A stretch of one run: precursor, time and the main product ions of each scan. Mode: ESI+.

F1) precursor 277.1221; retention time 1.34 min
	ion at 86.0932, 26
	ion at 127.0363, 34
	ion at 187.0258, 20
	ion at 201.0748, 20
	ion at 211.9775, 31
	ion at 216.1080, 28
	ion at 231.0766, 100
	ion at 252.9871, 30
	ion at 254.1265, 25
	ion at 277.1194, 75

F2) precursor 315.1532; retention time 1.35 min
	ion at 105.0327, 8
	ion at 142.0828, 3
	ion at 149.0581, 100
	ion at 150.0623, 10
	ion at 199.1034, 3
	ion at 225.1236, 5
	ion at 237.1604, 3
	ion at 286.1468, 5
	ion at 313.1412, 4
	ion at 315.1543, 32

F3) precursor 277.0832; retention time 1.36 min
	ion at 132.0785, 10
	ion at 139.0486, 9
	ion at 156.0988, 9
	ion at 157.0741, 12
	ion at 215.7751, 12
	ion at 225.0287, 11
	ion at 231.0417, 9
	ion at 231.0758, 100
	ion at 232.1227, 12
	ion at 277.0826, 63

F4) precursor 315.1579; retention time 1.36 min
	ion at 105.0362, 5
	ion at 122.0270, 3
	ion at 149.0581, 100
	ion at 150.0609, 16
	ion at 227.1950, 3
	ion at 270.0752, 3
	ion at 280.1124, 3
	ion at 299.1648, 3
	ion at 313.1822, 3
	ion at 315.1541, 24

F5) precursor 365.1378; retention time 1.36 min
	ion at 115.0740, 4
	ion at 130.0481, 4
	ion at 167.1063, 5
	ion at 222.9826, 4
	ion at 259.1207, 6
	ion at 268.9904, 5
	ion at 293.0840, 6
	ion at 301.0995, 5
	ion at 313.1147, 4
	ion at 365.1371, 100

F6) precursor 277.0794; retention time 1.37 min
	ion at 84.0722, 9
	ion at 158.0592, 11
	ion at 165.8978, 9
	ion at 210.0963, 10
	ion at 228.9226, 10
	ion at 231.0770, 71
	ion at 232.0743, 12
	ion at 235.1221, 10
	ion at 271.0850, 9
	ion at 277.0814, 100

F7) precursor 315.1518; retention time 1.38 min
	ion at 88.0353, 2
	ion at 149.0583, 100
	ion at 150.0592, 10
	ion at 165.0747, 3
	ion at 167.0719, 3
	ion at 266.0456, 3
	ion at 271.1331, 3
	ion at 286.1490, 7
	ion at 297.1793, 3
	ion at 315.1562, 34

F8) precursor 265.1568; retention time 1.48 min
	ion at 123.0505, 5
	ion at 123.0884, 5
	ion at 165.0996, 18
	ion at 218.0478, 5
	ion at 218.1030, 6
	ion at 225.7560, 6
	ion at 232.0216, 6
	ion at 247.1401, 5
	ion at 248.1187, 6
	ion at 265.1530, 100

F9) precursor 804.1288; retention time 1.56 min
	ion at 183.0622, 8
	ion at 183.0975, 100
	ion at 184.0985, 12
	ion at 185.0467, 4
	ion at 271.0274, 4
	ion at 522.1595, 4
	ion at 601.5849, 4
	ion at 608.4367, 4
	ion at 644.0109, 28
	ion at 645.0178, 7

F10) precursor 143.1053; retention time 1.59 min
	ion at 83.0799, 4
	ion at 85.0594, 18
	ion at 97.0793, 6
	ion at 97.0970, 17
	ion at 107.0827, 28
	ion at 118.9388, 5
	ion at 125.0923, 55
	ion at 126.0963, 5
	ion at 140.0554, 6
	ion at 143.1064, 100

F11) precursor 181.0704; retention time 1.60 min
	ion at 84.9538, 6
	ion at 90.9419, 6
	ion at 97.9732, 6
	ion at 113.9662, 7
	ion at 129.9567, 7
	ion at 134.9899, 6
	ion at 141.9576, 19
	ion at 159.9666, 17
	ion at 171.0875, 15
	ion at 181.0728, 100

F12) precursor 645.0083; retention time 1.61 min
	ion at 136.0560, 69
	ion at 236.0617, 60
	ion at 308.1006, 76
	ion at 309.1476, 60
	ion at 332.1473, 62
	ion at 333.2165, 62
	ion at 337.0997, 95
	ion at 371.1741, 86
	ion at 546.1263, 67
	ion at 563.1397, 100

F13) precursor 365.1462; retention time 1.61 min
	ion at 150.0481, 73
	ion at 182.0678, 100
	ion at 205.0939, 80
	ion at 206.0809, 73
	ion at 211.0893, 80
	ion at 221.1258, 73
	ion at 247.1027, 87
	ion at 285.0735, 83
	ion at 288.9009, 80
	ion at 299.1309, 73

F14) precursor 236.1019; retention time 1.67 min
	ion at 95.0901, 11
	ion at 116.0696, 12
	ion at 123.0416, 13
	ion at 142.0266, 11
	ion at 190.1037, 10
	ion at 190.1225, 11
	ion at 213.9214, 17
	ion at 218.0878, 21
	ion at 219.1840, 10
	ion at 236.1045, 100

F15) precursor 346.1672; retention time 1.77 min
	ion at 101.0553, 9
	ion at 187.0754, 10
	ion at 217.0732, 10
	ion at 229.1200, 12
	ion at 285.1274, 9
	ion at 288.0784, 9
	ion at 310.0967, 9
	ion at 326.1734, 12
	ion at 331.1234, 9
	ion at 346.1691, 100

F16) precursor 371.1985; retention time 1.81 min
	ion at 212.1005, 13
	ion at 213.1140, 10
	ion at 217.1312, 8
	ion at 233.1056, 11
	ion at 247.1528, 10
	ion at 262.0837, 8
	ion at 280.1883, 10
	ion at 349.6795, 10
	ion at 369.1597, 12
	ion at 371.1942, 100

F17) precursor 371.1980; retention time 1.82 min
	ion at 208.0936, 11
	ion at 212.1112, 10
	ion at 228.1108, 9
	ion at 250.1165, 9
	ion at 313.6660, 9
	ion at 325.0106, 9
	ion at 337.1431, 9
	ion at 352.1241, 10
	ion at 369.1925, 9
	ion at 371.1949, 100

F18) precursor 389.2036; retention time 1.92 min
	ion at 84.0429, 11
	ion at 213.0833, 9
	ion at 238.1027, 10
	ion at 241.0796, 12
	ion at 252.1280, 9
	ion at 259.0859, 9
	ion at 353.1366, 10
	ion at 372.1734, 14
	ion at 387.2053, 24
	ion at 389.2012, 100

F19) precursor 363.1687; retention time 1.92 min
	ion at 202.0979, 48
	ion at 210.1122, 95
	ion at 251.0699, 55
	ion at 256.9049, 55
	ion at 270.0720, 73
	ion at 274.0806, 50
	ion at 302.1139, 100
	ion at 307.7287, 56
	ion at 335.0726, 77
	ion at 361.1487, 74

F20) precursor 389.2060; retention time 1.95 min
	ion at 86.0914, 6
	ion at 132.0994, 11
	ion at 195.0717, 4
	ion at 241.0915, 6
	ion at 243.1318, 5
	ion at 300.7997, 4
	ion at 334.1548, 4
	ion at 353.1394, 5
	ion at 387.1976, 11
	ion at 389.2031, 100

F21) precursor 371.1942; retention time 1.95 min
	ion at 199.1852, 4
	ion at 226.1085, 6
	ion at 227.1417, 5
	ion at 236.1170, 4
	ion at 285.1494, 4
	ion at 323.1918, 4
	ion at 333.1838, 4
	ion at 353.1812, 4
	ion at 369.2009, 10
	ion at 371.1939, 100

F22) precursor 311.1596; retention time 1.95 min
	ion at 130.0892, 10
	ion at 156.0753, 11
	ion at 165.0514, 11
	ion at 181.0394, 8
	ion at 211.1153, 17
	ion at 218.0889, 10
	ion at 276.1194, 11
	ion at 293.1139, 10
	ion at 309.1432, 9
	ion at 311.1609, 100

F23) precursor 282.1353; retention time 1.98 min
	ion at 100.0734, 29
	ion at 101.0564, 30
	ion at 118.0848, 46
	ion at 151.1021, 21
	ion at 164.0596, 24
	ion at 165.0510, 51
	ion at 183.0762, 21
	ion at 183.1142, 40
	ion at 244.0989, 27
	ion at 282.1328, 100

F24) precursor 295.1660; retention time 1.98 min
	ion at 84.0766, 12
	ion at 127.0868, 8
	ion at 147.1124, 8
	ion at 149.1048, 9
	ion at 207.0397, 9
	ion at 218.0538, 10
	ion at 258.1324, 8
	ion at 275.0859, 10
	ion at 285.1424, 12
	ion at 295.1653, 100

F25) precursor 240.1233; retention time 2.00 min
	ion at 89.0568, 5
	ion at 97.0637, 3
	ion at 133.0874, 5
	ion at 163.0723, 5
	ion at 167.0256, 3
	ion at 175.1252, 6
	ion at 177.1084, 5
	ion at 194.1202, 4
	ion at 227.0086, 3
	ion at 240.1229, 100

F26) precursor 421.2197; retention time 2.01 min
	ion at 211.0810, 19
	ion at 214.1056, 16
	ion at 215.1098, 15
	ion at 253.1458, 14
	ion at 299.1631, 20
	ion at 304.1400, 26
	ion at 308.1391, 14
	ion at 357.8000, 14
	ion at 419.1964, 26
	ion at 421.2148, 100

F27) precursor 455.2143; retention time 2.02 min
	ion at 116.0688, 43
	ion at 223.0681, 52
	ion at 294.1428, 31
	ion at 322.1396, 100
	ion at 323.1426, 21
	ion at 437.2043, 59
	ion at 452.1693, 20
	ion at 453.1965, 29
	ion at 453.2285, 22
	ion at 455.2166, 26

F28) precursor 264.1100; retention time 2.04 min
	ion at 76.0334, 20
	ion at 134.0357, 11
	ion at 146.0598, 17
	ion at 178.9889, 11
	ion at 206.0428, 11
	ion at 220.1420, 13
	ion at 231.0718, 19
	ion at 241.0519, 11
	ion at 247.0606, 13
	ion at 264.1102, 100

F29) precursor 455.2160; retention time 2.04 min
	ion at 116.0669, 12
	ion at 195.0733, 19
	ion at 223.0712, 100
	ion at 294.1439, 31
	ion at 322.1385, 51
	ion at 345.1574, 11
	ion at 398.1382, 11
	ion at 452.2016, 13
	ion at 452.2458, 14
	ion at 453.2141, 14

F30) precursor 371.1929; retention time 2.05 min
	ion at 199.1788, 3
	ion at 208.0954, 3
	ion at 213.1615, 2
	ion at 242.1231, 2
	ion at 251.0944, 2
	ion at 311.1739, 2
	ion at 353.1810, 3
	ion at 369.1191, 2
	ion at 369.2017, 4
	ion at 371.1939, 100

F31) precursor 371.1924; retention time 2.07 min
	ion at 185.1639, 3
	ion at 208.0956, 23
	ion at 209.1007, 7
	ion at 226.1053, 10
	ion at 340.1420, 3
	ion at 352.1421, 4
	ion at 353.1750, 3
	ion at 369.1679, 3
	ion at 369.2057, 3
	ion at 371.1927, 100

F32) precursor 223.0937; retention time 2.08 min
	ion at 122.0935, 45
	ion at 136.0749, 11
	ion at 164.0455, 15
	ion at 165.1114, 10
	ion at 169.0606, 13
	ion at 176.0646, 10
	ion at 182.0858, 10
	ion at 194.0778, 12
	ion at 194.1190, 10
	ion at 223.0909, 100

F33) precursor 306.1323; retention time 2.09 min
	ion at 103.0400, 10
	ion at 167.0662, 10
	ion at 188.0732, 11
	ion at 201.1004, 14
	ion at 206.0830, 19
	ion at 242.1245, 10
	ion at 247.1666, 10
	ion at 249.9841, 10
	ion at 304.1259, 19
	ion at 306.1347, 100

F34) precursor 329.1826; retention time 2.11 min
	ion at 149.0591, 12
	ion at 210.1142, 23
	ion at 211.1158, 7
	ion at 212.1020, 3
	ion at 231.1180, 4
	ion at 237.0958, 3
	ion at 255.1054, 3
	ion at 327.1606, 4
	ion at 327.1933, 4
	ion at 329.1824, 100

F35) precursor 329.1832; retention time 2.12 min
	ion at 166.0924, 3
	ion at 199.1078, 3
	ion at 210.1096, 15
	ion at 229.1523, 7
	ion at 234.1047, 3
	ion at 241.1527, 4
	ion at 261.0092, 6
	ion at 309.0132, 4
	ion at 314.1819, 4
	ion at 329.1831, 100

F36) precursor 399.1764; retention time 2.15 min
	ion at 86.0910, 16
	ion at 112.0700, 17
	ion at 116.0658, 13
	ion at 130.0833, 56
	ion at 140.0691, 32
	ion at 376.1793, 14
	ion at 381.1733, 15
	ion at 397.1530, 18
	ion at 397.1908, 32
	ion at 399.1736, 100

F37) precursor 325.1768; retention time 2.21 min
	ion at 101.0583, 3
	ion at 110.0668, 4
	ion at 181.0661, 3
	ion at 207.1127, 17
	ion at 208.0976, 3
	ion at 217.1333, 3
	ion at 226.1205, 3
	ion at 280.1618, 4
	ion at 323.1764, 4
	ion at 325.1772, 100

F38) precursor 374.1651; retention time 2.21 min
	ion at 84.0776, 12
	ion at 226.0969, 12
	ion at 269.0975, 9
	ion at 309.1396, 10
	ion at 311.1283, 11
	ion at 356.1200, 13
	ion at 356.2022, 9
	ion at 372.1562, 17
	ion at 372.1850, 19
	ion at 374.1644, 100

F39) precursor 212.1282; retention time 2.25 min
	ion at 123.0139, 6
	ion at 149.0607, 9
	ion at 166.1232, 15
	ion at 178.0839, 8
	ion at 179.0286, 6
	ion at 188.0863, 8
	ion at 193.0990, 11
	ion at 194.0799, 10
	ion at 194.1326, 13
	ion at 212.1316, 100

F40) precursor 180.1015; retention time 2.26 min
	ion at 80.0439, 8
	ion at 94.0613, 6
	ion at 136.0725, 17
	ion at 138.0537, 6
	ion at 140.0339, 5
	ion at 140.0741, 8
	ion at 150.1662, 8
	ion at 151.0368, 11
	ion at 173.1362, 6
	ion at 180.0982, 100

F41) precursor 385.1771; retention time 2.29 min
	ion at 211.0860, 2
	ion at 285.1260, 3
	ion at 295.1429, 3
	ion at 307.1447, 5
	ion at 323.1392, 3
	ion at 324.1463, 12
	ion at 325.1531, 3
	ion at 383.1779, 3
	ion at 383.2325, 2
	ion at 385.1770, 100

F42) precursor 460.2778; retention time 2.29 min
	ion at 159.1104, 14
	ion at 185.1273, 42
	ion at 187.1062, 48
	ion at 274.1776, 67
	ion at 300.1916, 100
	ion at 301.1934, 36
	ion at 328.1444, 17
	ion at 371.2299, 66
	ion at 458.2259, 23
	ion at 460.2794, 53

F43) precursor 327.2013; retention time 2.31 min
	ion at 89.0568, 33
	ion at 116.0676, 33
	ion at 133.0817, 87
	ion at 134.0867, 22
	ion at 177.1103, 54
	ion at 210.1111, 25
	ion at 215.1351, 26
	ion at 221.1493, 26
	ion at 251.0741, 21
	ion at 325.1763, 100

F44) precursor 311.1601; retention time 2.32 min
	ion at 116.0714, 3
	ion at 193.0957, 2
	ion at 194.0997, 2
	ion at 209.1269, 12
	ion at 210.1358, 2
	ion at 211.1079, 3
	ion at 293.1505, 5
	ion at 294.1577, 3
	ion at 309.1815, 94
	ion at 311.1612, 100

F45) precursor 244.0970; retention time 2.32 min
	ion at 86.0928, 100
	ion at 116.1042, 8
	ion at 131.0444, 18
	ion at 141.0856, 8
	ion at 149.0577, 17
	ion at 182.1589, 8
	ion at 184.1003, 10
	ion at 193.7702, 8
	ion at 222.0633, 7
	ion at 244.0974, 98

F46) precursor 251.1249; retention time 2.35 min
	ion at 84.0796, 8
	ion at 104.0327, 13
	ion at 126.0950, 8
	ion at 148.0798, 9
	ion at 172.0810, 9
	ion at 175.0854, 8
	ion at 221.1172, 9
	ion at 233.7425, 9
	ion at 234.1246, 8
	ion at 251.1265, 100

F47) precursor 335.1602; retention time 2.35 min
	ion at 116.0685, 10
	ion at 123.0431, 7
	ion at 149.0584, 6
	ion at 161.0603, 6
	ion at 192.0984, 6
	ion at 235.1068, 15
	ion at 289.1598, 8
	ion at 290.1505, 8
	ion at 333.1404, 8
	ion at 335.1612, 100

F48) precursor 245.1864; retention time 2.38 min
	ion at 86.0928, 100
	ion at 129.1003, 9
	ion at 132.0995, 15
	ion at 133.1014, 12
	ion at 208.1339, 8
	ion at 209.1361, 7
	ion at 211.1326, 15
	ion at 227.0600, 8
	ion at 227.0835, 7
	ion at 245.1873, 86

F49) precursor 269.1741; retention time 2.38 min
	ion at 149.0901, 13
	ion at 151.1079, 11
	ion at 191.1456, 10
	ion at 193.1242, 13
	ion at 205.1554, 11
	ion at 233.1232, 11
	ion at 233.1494, 15
	ion at 251.1523, 14
	ion at 252.1701, 19
	ion at 269.1770, 100

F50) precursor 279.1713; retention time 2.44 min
	ion at 86.0881, 18
	ion at 102.0537, 9
	ion at 120.0783, 100
	ion at 121.0808, 25
	ion at 122.0698, 9
	ion at 129.0724, 9
	ion at 188.1312, 9
	ion at 242.0893, 12
	ion at 257.7987, 10
	ion at 279.1731, 59

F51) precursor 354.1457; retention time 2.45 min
	ion at 150.0528, 47
	ion at 152.0697, 43
	ion at 181.0948, 24
	ion at 214.0934, 18
	ion at 225.0868, 29
	ion at 237.0881, 30
	ion at 249.1022, 19
	ion at 281.1291, 66
	ion at 310.1568, 23
	ion at 354.1460, 100

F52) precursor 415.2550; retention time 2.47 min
	ion at 86.0921, 20
	ion at 89.0572, 57
	ion at 133.0842, 100
	ion at 177.1122, 40
	ion at 221.1346, 20
	ion at 268.1229, 15
	ion at 396.1808, 17
	ion at 413.1485, 18
	ion at 413.2053, 36
	ion at 415.2524, 59

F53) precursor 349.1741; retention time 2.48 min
	ion at 86.0907, 4
	ion at 180.1035, 4
	ion at 187.1449, 5
	ion at 188.1468, 4
	ion at 249.1233, 10
	ion at 265.0832, 5
	ion at 330.2297, 6
	ion at 347.1302, 9
	ion at 347.2026, 4
	ion at 349.1767, 100

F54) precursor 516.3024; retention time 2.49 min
	ion at 133.0840, 8
	ion at 177.1069, 7
	ion at 305.1636, 7
	ion at 313.1523, 9
	ion at 499.2743, 100
	ion at 500.2849, 14
	ion at 513.2554, 7
	ion at 514.2086, 7
	ion at 514.2395, 8
	ion at 516.3045, 31

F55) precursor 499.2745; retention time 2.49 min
	ion at 86.0951, 20
	ion at 87.0412, 21
	ion at 89.0558, 56
	ion at 133.0831, 25
	ion at 177.1169, 21
	ion at 255.1129, 20
	ion at 305.1626, 21
	ion at 455.2462, 20
	ion at 497.2451, 41
	ion at 499.2751, 100

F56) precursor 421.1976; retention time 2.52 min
	ion at 116.0668, 5
	ion at 257.1282, 6
	ion at 321.1825, 16
	ion at 355.1567, 5
	ion at 403.1958, 5
	ion at 404.1724, 6
	ion at 406.1629, 6
	ion at 419.1859, 8
	ion at 419.2280, 6
	ion at 421.1954, 100

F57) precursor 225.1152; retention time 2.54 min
	ion at 119.0836, 42
	ion at 137.0920, 29
	ion at 161.0940, 29
	ion at 164.1053, 27
	ion at 165.0895, 75
	ion at 179.1060, 100
	ion at 180.1033, 17
	ion at 182.1201, 25
	ion at 189.0919, 16
	ion at 225.1190, 35

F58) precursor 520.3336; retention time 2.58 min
	ion at 89.0536, 63
	ion at 133.0842, 73
	ion at 177.1101, 57
	ion at 182.0816, 40
	ion at 221.1413, 35
	ion at 337.1024, 32
	ion at 503.3112, 100
	ion at 518.1766, 30
	ion at 518.2446, 67
	ion at 520.3353, 74

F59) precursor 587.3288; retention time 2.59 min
	ion at 89.0559, 17
	ion at 133.0817, 17
	ion at 155.0704, 10
	ion at 177.1080, 20
	ion at 287.1504, 9
	ion at 337.1107, 9
	ion at 393.2076, 8
	ion at 584.3089, 14
	ion at 585.2979, 19
	ion at 587.3298, 100

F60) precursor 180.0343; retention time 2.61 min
	ion at 133.0976, 6
	ion at 135.0779, 4
	ion at 136.0780, 10
	ion at 140.0308, 6
	ion at 157.0147, 7
	ion at 159.0280, 4
	ion at 163.1300, 4
	ion at 164.0710, 5
	ion at 165.0094, 27
	ion at 180.0344, 100

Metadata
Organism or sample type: Homo sapiens
Mass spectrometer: maXis
Clinical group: healthy
Material: feces
Project: DrugMetabolism
